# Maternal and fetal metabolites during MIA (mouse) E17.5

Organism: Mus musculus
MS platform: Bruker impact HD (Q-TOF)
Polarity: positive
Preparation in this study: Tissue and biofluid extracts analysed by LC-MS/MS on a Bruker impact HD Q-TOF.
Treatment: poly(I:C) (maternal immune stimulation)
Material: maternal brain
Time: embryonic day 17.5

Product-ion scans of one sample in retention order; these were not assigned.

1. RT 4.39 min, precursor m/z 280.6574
86.0973(548); 104.1050(655); 112.9945(286); 118.9211(583); 119.0868(298); 125.1004(286); 129.0720(322); 135.1169(345); 154.9460(1000); 155.1447(310); 162.9451(322); 163.0154(286); 165.0463(357); 166.0648(357); 167.9210(381); 172.9517(607); 180.9605(714); 184.0743(464); 188.9500(345); 198.9726(274); 216.9879(322); 217.9906(298); 225.0322(298); 228.9763(881); 241.0052(286); 246.9885(452); 253.1304(381); 271.8764(464)

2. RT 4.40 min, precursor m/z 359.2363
99.0272(66); 109.1002(117); 112.0421(91); 116.0173(202); 117.0156(79); 130.0526(95); 144.0082(69); 163.0849(114); 183.0151(104); 193.0311(85); 198.2240(177); 211.0666(66); 222.2230(189); 234.9523(117); 240.0781(82); 256.2130(1000); 258.2161(63); 262.1266(85); 264.9927(114); 265.2314(79); 281.0046(79); 296.2535(129); 300.1949(73); 336.9136(101); 339.2454(69); 357.1837(211); 357.3031(101); 359.2370(833)

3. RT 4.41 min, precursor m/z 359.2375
83.0223(129); 99.1121(63); 125.0962(84); 135.1188(79); 149.1338(55); 150.0840(63); 172.9461(71); 177.0325(111); 182.1883(55); 196.2056(71); 198.2253(169); 199.2132(79); 213.1752(69); 215.9971(66); 222.2171(55); 250.0076(63); 256.2101(211); 256.2310(177); 257.0052(69); 257.2100(142); 293.1455(74); 299.1729(74); 317.1756(111); 339.0138(95); 342.2077(58); 342.2502(98); 343.1803(66); 359.2357(1000)

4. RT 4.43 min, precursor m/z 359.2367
82.0272(87); 119.0880(62); 131.0517(74); 174.9016(56); 196.2087(112); 213.1702(58); 222.2322(71); 228.8197(76); 235.9330(60); 239.1848(51); 243.9870(69); 247.2278(69); 256.2164(393); 257.0115(83); 257.0674(54); 276.0003(60); 286.1069(56); 305.1465(51); 309.0113(51); 314.1540(51); 315.0098(56); 315.0544(65); 321.2413(65); 326.2166(60); 341.1809(103); 343.1682(54); 351.1835(58); 359.2376(1000)

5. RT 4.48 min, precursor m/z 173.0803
122.0065(78); 131.9294(138); 132.0031(156); 149.0081(106); 149.9443(46); 150.0168(435); 151.0214(71); 155.1095(78); 173.0811(1000)

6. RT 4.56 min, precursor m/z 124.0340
80.0484(1000); 84.9637(434); 97.0532(263); 101.0282(293)

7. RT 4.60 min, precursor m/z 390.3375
99.0444(71); 109.1036(84); 121.1012(138); 141.1272(88); 145.1001(67); 176.9422(71); 181.1188(67); 184.0701(47); 204.1788(111); 210.9231(88); 228.7651(64); 239.1786(67); 245.1363(67); 254.9339(61); 295.9879(135); 298.2066(77); 302.9623(104); 319.2422(61); 329.6894(91); 335.2224(128); 341.9663(88); 347.0081(118); 347.1605(54); 351.4358(118); 370.6719(101); 388.2023(74); 388.2580(77); 390.3371(1000)

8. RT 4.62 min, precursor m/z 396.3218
90.0502(55); 101.0591(71); 130.0502(37); 132.0749(499); 133.0833(92); 144.0998(69); 197.0172(48); 209.0334(43); 214.9695(76); 248.9605(41); 260.0768(39); 267.1273(53); 300.9853(71); 327.2638(85); 331.9463(39); 333.1497(53); 335.1374(43); 337.2059(71); 338.9938(66); 341.1964(39); 341.2709(50); 359.1885(39); 362.0250(76); 379.0663(48); 387.0335(41); 387.7832(94); 394.2396(39); 396.3225(1000)

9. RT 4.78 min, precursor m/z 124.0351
88.0234(1000); 93.0218(882); 106.0286(618); 116.9739(882)

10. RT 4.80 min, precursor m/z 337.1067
130.9339(85); 142.0310(85); 149.1358(160); 153.0550(113); 157.0383(122); 164.9532(113); 193.0888(113); 229.2137(89); 232.1350(89); 257.0092(108); 257.9833(174); 266.8580(89); 281.9404(75); 283.1419(99); 286.9138(131); 294.2380(150); 294.9167(122); 315.0110(85); 323.2213(66); 331.2128(108); 335.2106(117); 337.1051(1000)

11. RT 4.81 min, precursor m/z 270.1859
97.0997(117); 107.0849(102); 119.0881(165); 127.0556(112); 156.0798(78); 172.0827(87); 172.1117(223); 184.1163(728); 185.9485(131); 200.1394(243); 202.8782(107); 214.1616(204); 226.1502(180); 228.9650(107); 237.0962(78); 242.1508(83); 242.1880(583); 243.1930(97); 244.0359(141); 244.2673(553); 245.2584(87); 249.0263(194); 249.1848(87); 251.0764(126); 254.2520(252); 270.1880(1000)

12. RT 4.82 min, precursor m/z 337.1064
81.0476(83); 85.1019(58); 171.1387(61); 173.0947(39); 212.9912(86); 219.0627(72); 235.0468(56); 236.0178(94); 263.9224(56); 268.8545(67); 271.9823(47); 294.9778(53); 301.1701(53); 312.9861(42); 313.0262(53); 335.1762(53); 335.2146(42); 337.1036(1000)

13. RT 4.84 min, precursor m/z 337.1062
148.1180(96); 221.0048(120); 240.0939(85); 243.9944(70); 249.1873(89); 251.9783(151); 261.9832(93); 266.0002(96); 267.9479(127); 272.9635(93); 283.1890(70); 294.2347(70); 311.1021(182); 311.7082(54); 312.1252(77); 313.1116(131); 333.0094(54); 335.1502(70); 337.1080(1000)

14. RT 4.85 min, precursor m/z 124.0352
80.0468(1000); 84.9601(277); 106.0298(338); 115.9616(354)

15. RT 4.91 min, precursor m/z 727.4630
90.0626(11); 104.1090(13); 136.0722(11); 143.1506(9); 183.1053(9); 184.0751(135); 188.1552(9); 199.0954(9); 215.0862(12); 262.1058(9); 287.1461(21); 294.9727(9); 353.2038(9); 363.2998(10); 419.2317(9); 435.2251(10); 479.2434(9); 561.3436(9); 611.5123(10); 630.2669(12); 641.3655(39); 642.3597(10); 655.3596(11); 723.4998(21); 724.5190(15); 725.3963(10); 725.5086(18); 727.4617(1000)

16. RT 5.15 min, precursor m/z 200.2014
128.9495(58); 129.9921(78); 159.1452(107); 171.0983(65); 177.0285(75); 179.0668(110); 182.1126(71); 193.1646(65); 200.2040(1000)

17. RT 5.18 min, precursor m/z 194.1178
102.9715(113); 128.9982(139); 133.0875(113); 135.0405(213); 136.0483(65); 139.0542(148); 149.0153(96); 151.9430(74); 162.1056(139); 184.2025(156); 194.1199(1000)

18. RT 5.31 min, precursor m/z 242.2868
110.1036(57); 188.0693(76); 200.2023(114); 209.1318(78); 217.1266(57); 225.0431(43); 225.1097(97); 242.2856(1000)

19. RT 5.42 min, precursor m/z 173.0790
130.0649(149); 132.8940(116); 150.0141(585); 151.0189(125); 163.0295(75); 169.9582(116); 173.0822(1000)

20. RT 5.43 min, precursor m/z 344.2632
81.0656(68); 95.0691(64); 111.1190(64); 142.9992(106); 148.0370(77); 184.0786(80); 231.9996(90); 236.9611(90); 237.0117(68); 240.2296(96); 240.2697(344); 242.1552(71); 267.0590(55); 275.9770(119); 283.2472(122); 283.9514(103); 284.2677(61); 289.9609(103); 298.2583(222); 311.1172(71); 313.9503(68); 341.1317(90); 342.2504(71); 342.3389(84); 344.2660(1000)

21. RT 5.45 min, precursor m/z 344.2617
87.0335(86); 95.0848(130); 142.0248(65); 158.1120(88); 163.0254(62); 163.0807(117); 210.1167(44); 215.0587(60); 221.1226(109); 230.1201(47); 240.2667(88); 250.9898(73); 252.2668(62); 263.0459(36); 269.2531(47); 283.2722(83); 288.0858(101); 289.9638(75); 296.2090(52); 298.2520(34); 302.0134(41); 327.2838(52); 328.2389(47); 329.2788(39); 342.2733(52); 344.2638(1000)

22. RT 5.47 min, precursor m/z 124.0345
84.9585(643); 101.0347(1000); 115.9639(786)

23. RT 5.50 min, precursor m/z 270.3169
125.1329(56); 135.0038(33); 137.0471(42); 149.0140(81); 171.9381(92); 174.0442(39); 181.9481(53); 184.1146(53); 211.0874(61); 211.2090(69); 212.2411(56); 214.1566(56); 226.2599(117); 228.2084(44); 228.2331(53); 247.1029(128); 248.1515(64); 254.2465(81); 263.8847(86); 263.9408(64); 268.2626(39); 270.3186(1000)

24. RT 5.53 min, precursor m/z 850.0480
124.9389(123); 129.0996(126); 185.0958(101); 188.1488(85); 217.1018(75); 221.0686(78); 297.1983(90); 332.9938(75); 355.2419(78); 403.4781(83); 499.5057(83); 543.9607(133); 606.2811(90); 620.9251(73); 640.1834(83); 646.6511(88); 671.5125(85); 675.9729(78); 681.2658(83); 691.0461(73); 735.8275(78); 763.4924(85); 783.5762(78); 805.6943(136); 808.0027(1000); 808.9969(198); 847.1987(108); 850.0499(578)

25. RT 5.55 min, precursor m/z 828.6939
121.1031(59); 184.0751(1000); 250.7618(54); 252.2686(106); 253.2688(70); 264.1998(61); 264.2699(931); 265.2733(289); 282.2810(136); 578.3190(58); 618.6332(61); 630.6168(127); 631.6152(77); 632.5959(51); 632.6328(53); 648.6240(112); 648.6675(151); 649.2192(46); 649.6280(85); 650.6426(66); 666.6475(61); 709.0091(53); 715.9579(51); 800.0764(48); 810.6719(434); 810.7589(58); 811.6719(136); 811.7053(131)

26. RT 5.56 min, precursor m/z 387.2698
117.0367(66); 130.0518(85); 163.0204(66); 167.0324(103); 168.1895(103); 190.9678(74); 191.0672(74); 238.2634(147); 241.1484(74); 283.2381(74); 284.1783(81); 284.2406(129); 306.9190(88); 319.0182(96); 328.9133(70); 331.2206(121); 331.8631(125); 332.2080(74); 338.9975(70); 340.1256(77); 354.2208(121); 358.0999(81); 368.2819(70); 370.2584(74); 375.7692(74); 385.1092(70); 385.2538(88); 387.2665(1000)

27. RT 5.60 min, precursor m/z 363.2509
86.0600(114); 119.0856(131); 147.9610(159); 150.9673(94); 152.0328(110); 184.0729(94); 184.9402(82); 203.9253(65); 229.0810(86); 229.9715(110); 231.1451(82); 236.9347(155); 262.2654(82); 272.8808(102); 311.0811(135); 313.9281(131); 320.8698(73); 321.0143(82); 325.0955(86); 325.9064(106); 329.9218(90); 331.9449(106); 334.2298(94); 341.2095(131); 360.8760(73); 361.2238(73); 361.2556(82); 363.2530(1000)

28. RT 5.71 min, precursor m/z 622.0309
136.0636(20); 186.9601(31); 227.9239(22); 247.9325(33); 269.9412(22); 289.9485(20); 292.9166(22); 311.9448(30); 333.9231(28); 352.9493(24); 382.2683(24); 391.9667(25); 393.9813(28); 413.9793(20); 438.2338(21); 445.8296(22); 477.9917(33); 495.9961(23); 499.4534(21); 538.2324(24); 540.0120(81); 551.1378(24); 585.9895(22); 602.0436(28); 619.3596(26); 619.4427(262); 620.4455(47); 622.0312(1000)

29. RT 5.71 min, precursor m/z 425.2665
133.0942(27); 144.1060(31); 184.0771(37); 185.0127(33); 193.9965(30); 221.0284(29); 228.9864(63); 241.9677(45); 253.9737(33); 300.0939(47); 322.8875(31); 329.1090(31); 335.2465(28); 343.1986(55); 346.9772(39); 361.1953(48); 367.2040(31); 377.6610(31); 384.2802(33); 395.2948(30); 399.7589(27); 401.2758(36); 403.7516(57); 404.7583(29); 408.7317(27); 422.7623(65); 423.2738(76); 425.2684(1000)

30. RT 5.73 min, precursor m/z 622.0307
140.9997(27); 159.0290(22); 184.0748(28); 244.9367(20); 245.9375(26); 268.9206(27); 269.9478(26); 287.9373(20); 321.3091(18); 323.2637(24); 329.9552(19); 331.9531(28); 343.9331(22); 350.9601(18); 355.2037(20); 393.9753(32); 413.9786(26); 415.9717(30); 455.9894(46); 466.2085(22); 477.9973(62); 538.2122(20); 540.0061(86); 545.5613(21); 619.4404(351); 619.5344(26); 620.4415(169); 622.0316(1000)

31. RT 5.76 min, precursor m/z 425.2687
109.0633(62); 109.0997(66); 118.9237(88); 163.1236(73); 186.0156(53); 192.9885(64); 193.0236(56); 242.0361(56); 255.1063(66); 264.9423(51); 282.0673(56); 296.9605(60); 331.2133(115); 345.1957(73); 352.8378(58); 369.2112(128); 376.7811(62); 395.7713(115); 399.7684(85); 400.2711(56); 403.2229(62); 403.7798(79); 405.1594(70); 406.3312(56); 409.7856(53); 422.7647(92); 423.2610(113); 425.2657(1000)

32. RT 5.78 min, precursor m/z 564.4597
128.0483(35); 161.1337(31); 163.0146(36); 179.9731(44); 184.0775(51); 203.1131(46); 248.9191(36); 249.1881(33); 267.0226(30); 270.2831(169); 279.1599(33); 321.2031(82); 322.2714(31); 329.9308(40); 343.2190(37); 364.2579(35); 402.3127(39); 410.0443(46); 427.6971(37); 429.0781(30); 478.3381(40); 489.5025(36); 495.1480(32); 524.9615(32); 542.8340(33); 546.2543(33); 561.3242(107); 564.4648(1000)

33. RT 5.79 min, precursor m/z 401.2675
86.0980(28); 105.0701(27); 133.1042(28); 147.1202(33); 198.9754(36); 228.9129(26); 233.1735(33); 240.0965(45); 258.0096(27); 270.2464(27); 311.9432(34); 313.2099(49); 328.9593(33); 331.2262(73); 334.1872(36); 339.2195(128); 343.1946(48); 354.2282(29); 354.9624(25); 357.2292(65); 359.2453(27); 377.9923(25); 381.3016(26); 387.7780(33); 399.2394(35); 399.3028(79); 399.3354(90); 401.2675(1000)

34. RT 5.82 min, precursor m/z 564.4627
133.0687(99); 184.0772(76); 198.9657(49); 209.0682(46); 256.2672(44); 270.2795(181); 313.0759(63); 321.2068(95); 339.2229(44); 367.1924(55); 370.9695(57); 371.9428(49); 385.9427(44); 400.2696(46); 400.3012(53); 409.2743(55); 409.7892(53); 422.7314(46); 435.7647(48); 438.7824(46); 445.6950(44); 465.1202(68); 518.5236(53); 519.5348(61); 521.9995(49); 546.4544(86); 561.3563(74); 564.4606(1000)

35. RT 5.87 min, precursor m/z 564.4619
119.0874(33); 175.1077(35); 221.1133(27); 248.9865(25); 270.2827(301); 271.2842(69); 288.2884(24); 321.2084(76); 322.2107(52); 335.7053(24); 344.6613(36); 360.1218(25); 367.2020(36); 443.1585(26); 462.0752(27); 471.7448(28); 483.6578(25); 498.4922(48); 501.8207(28); 506.2263(25); 519.0181(25); 521.9077(26); 535.3805(25); 542.8229(27); 547.4457(27); 561.9181(43); 562.4139(34); 564.4615(1000)

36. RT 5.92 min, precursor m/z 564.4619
93.0728(35); 119.0834(41); 128.0490(47); 133.0631(27); 136.0605(29); 171.1243(27); 175.0723(53); 191.0645(32); 203.1117(27); 209.0826(36); 265.1378(43); 270.2774(321); 271.2843(96); 291.2006(30); 306.2249(28); 317.2122(31); 321.2088(102); 335.0971(34); 397.3592(27); 423.2622(32); 438.9603(28); 546.3895(35); 547.2792(56); 548.2474(33); 549.2580(28); 551.9188(29); 552.2892(29); 564.4644(1000)

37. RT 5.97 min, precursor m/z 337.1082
85.1009(87); 122.0374(87); 149.0134(95); 162.9671(53); 183.0000(61); 186.0015(102); 186.9545(76); 188.9745(72); 196.0271(42); 202.1074(76); 203.9906(80); 222.9390(76); 237.0385(76); 239.0503(102); 253.0754(61); 268.8650(64); 285.0429(57); 290.0827(121); 315.1834(80); 329.2789(99); 334.9653(102); 335.2029(95); 337.1059(1000)

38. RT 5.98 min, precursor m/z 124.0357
78.0299(1000); 80.0494(926); 96.0468(741)

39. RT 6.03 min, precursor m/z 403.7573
127.0508(168); 145.0139(109); 154.9351(146); 197.9821(105); 206.0815(127); 220.1331(155); 228.9832(105); 245.1035(155); 266.9768(123); 270.1611(218); 287.1560(132); 298.2742(100); 320.2196(118); 343.1934(459); 344.1994(159); 359.2090(105); 359.9552(155); 361.2013(232); 370.0820(100); 379.0049(214); 380.8181(141); 383.1659(168); 384.2772(100); 385.1570(123); 386.3057(114); 397.1888(105); 401.2596(105); 403.7610(1000)

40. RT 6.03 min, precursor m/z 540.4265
123.0793(37); 124.0875(36); 169.0899(73); 184.0770(37); 197.0694(44); 228.0664(35); 266.0925(43); 270.2809(290); 271.2840(147); 277.1380(43); 295.1470(73); 392.7689(45); 395.4735(40); 395.7754(45); 403.7614(94); 404.2317(48); 404.3973(43); 408.3353(36); 457.2998(44); 459.2334(39); 476.7237(52); 478.3619(37); 489.7398(39); 493.7843(36); 499.5051(41); 510.0034(72); 525.1354(39); 540.4308(1000)

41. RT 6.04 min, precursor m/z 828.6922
86.0932(100); 146.9847(74); 156.0434(71); 184.0756(942); 252.2705(417); 264.2708(1000); 265.2745(447); 266.2813(80); 282.2803(85); 282.3018(67); 283.2870(76); 384.3833(143); 442.2590(73); 618.6168(111); 630.6191(307); 631.5908(89); 632.6250(102); 645.4885(80); 648.6297(466); 649.6358(167); 650.6279(74); 666.6325(122); 667.6484(114); 787.5306(67); 810.6094(158); 810.6848(924); 811.6819(194); 812.6911(109)

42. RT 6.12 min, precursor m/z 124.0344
119.9600(1000)

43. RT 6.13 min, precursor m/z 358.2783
103.0371(83); 125.0374(111); 135.0061(123); 157.0039(127); 163.0775(95); 205.8582(67); 210.9393(95); 254.2831(290); 257.1659(87); 266.2925(79); 270.9193(95); 280.9510(60); 281.2341(71); 297.3713(139); 299.2478(131); 300.9250(63); 312.2766(278); 313.9314(95); 321.2050(107); 334.1207(79); 335.1942(87); 336.1394(99); 338.3072(63); 341.2420(83); 356.2461(75); 358.2733(1000)

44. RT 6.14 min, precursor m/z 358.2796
88.0396(110); 89.0588(94); 163.0743(94); 167.9929(55); 168.9879(67); 181.0861(87); 227.1260(79); 236.2533(87); 254.2882(205); 257.2698(83); 275.9933(94); 296.2823(75); 310.2727(87); 313.2703(79); 341.2431(75); 342.2474(94); 348.0590(181); 354.8322(79); 356.2542(106); 358.2811(1000)

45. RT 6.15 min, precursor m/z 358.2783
88.0421(90); 130.0680(76); 145.0931(103); 161.1356(103); 184.0771(138); 186.9886(62); 199.1541(72); 210.8901(107); 254.2814(86); 258.9477(69); 264.9097(76); 269.2343(155); 273.1348(90); 297.2114(48); 312.2823(65); 314.2728(76); 324.7171(69); 331.0294(79); 338.3527(52); 342.2505(45); 351.7979(52); 356.2296(107); 358.2773(1000)

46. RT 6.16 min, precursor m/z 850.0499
113.0663(67); 129.1039(67); 179.9806(81); 201.1219(90); 203.0542(73); 270.2274(73); 291.9484(81); 308.0871(98); 322.0148(76); 349.9875(90); 367.1958(81); 390.9887(76); 397.3383(95); 431.5200(98); 458.3160(78); 523.9682(126); 672.4984(76); 675.6018(106); 675.9813(90); 734.2562(78); 764.4778(70); 807.8700(92); 807.9279(87); 807.9998(1000); 809.0036(291); 815.2955(98); 846.5781(165); 850.0574(350)

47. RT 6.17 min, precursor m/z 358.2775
109.1025(98); 123.1200(114); 136.0645(85); 163.1245(53); 178.9761(130); 182.2011(45); 184.0686(81); 194.2003(89); 236.9804(89); 237.2655(106); 254.2888(480); 258.3260(110); 266.9481(77); 268.9197(98); 278.9771(118); 283.1841(69); 294.9039(73); 298.0297(106); 307.9008(150); 312.1457(138); 312.2770(77); 324.2862(73); 330.0114(49); 331.2180(81); 338.3432(102); 339.7317(81); 356.3061(81); 358.2756(1000)

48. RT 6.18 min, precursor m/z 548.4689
113.0232(33); 131.8599(44); 181.0600(31); 184.0735(69); 203.1477(53); 219.1778(413); 220.1752(62); 259.1746(40); 270.2797(397); 271.2841(94); 279.1373(44); 288.2972(45); 305.2177(41); 394.6934(28); 422.7227(34); 454.9267(28); 470.9537(34); 473.7458(53); 478.3308(79); 502.7544(28); 512.2961(29); 527.9992(50); 528.9974(42); 531.0195(29); 535.3525(31); 546.3212(33); 546.4575(32); 548.4694(1000)

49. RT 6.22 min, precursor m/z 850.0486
142.9883(65); 146.9797(100); 166.9510(58); 184.0709(89); 196.9510(61); 221.0425(58); 243.9341(82); 244.1263(61); 251.9967(58); 268.1160(63); 452.9433(58); 504.3398(93); 551.3262(58); 601.0376(80); 630.6565(65); 641.9527(63); 675.9805(158); 696.0164(80); 733.9616(65); 775.2692(69); 798.7228(74); 805.5227(89); 807.9033(67); 808.0007(1000); 809.0115(160); 815.5067(67); 846.5834(97); 850.0414(439)

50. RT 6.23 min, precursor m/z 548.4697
146.9835(16); 154.0579(23); 184.0717(84); 203.1411(43); 218.1763(15); 219.1759(371); 220.1255(24); 220.1843(30); 259.1742(17); 270.1894(16); 270.2785(307); 271.2909(28); 281.0002(25); 288.2852(24); 305.2087(17); 404.2507(19); 425.7773(18); 467.7498(16); 478.3296(20); 492.2529(21); 502.9902(18); 527.2021(16); 529.7188(17); 548.4675(1000)

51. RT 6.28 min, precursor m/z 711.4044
184.0736(17); 198.0908(20); 249.0365(18); 259.1766(29); 314.8847(16); 334.1773(26); 337.0945(16); 343.1892(18); 354.9305(17); 382.8471(20); 417.2182(31); 438.9594(21); 469.2849(16); 502.7607(17); 503.3042(17); 505.0382(21); 594.3201(17); 600.0068(18); 613.4341(16); 639.0472(18); 649.0682(25); 656.3622(19); 673.5873(21); 678.4064(28); 680.7157(19); 706.0787(34); 708.1514(23); 711.4064(1000)
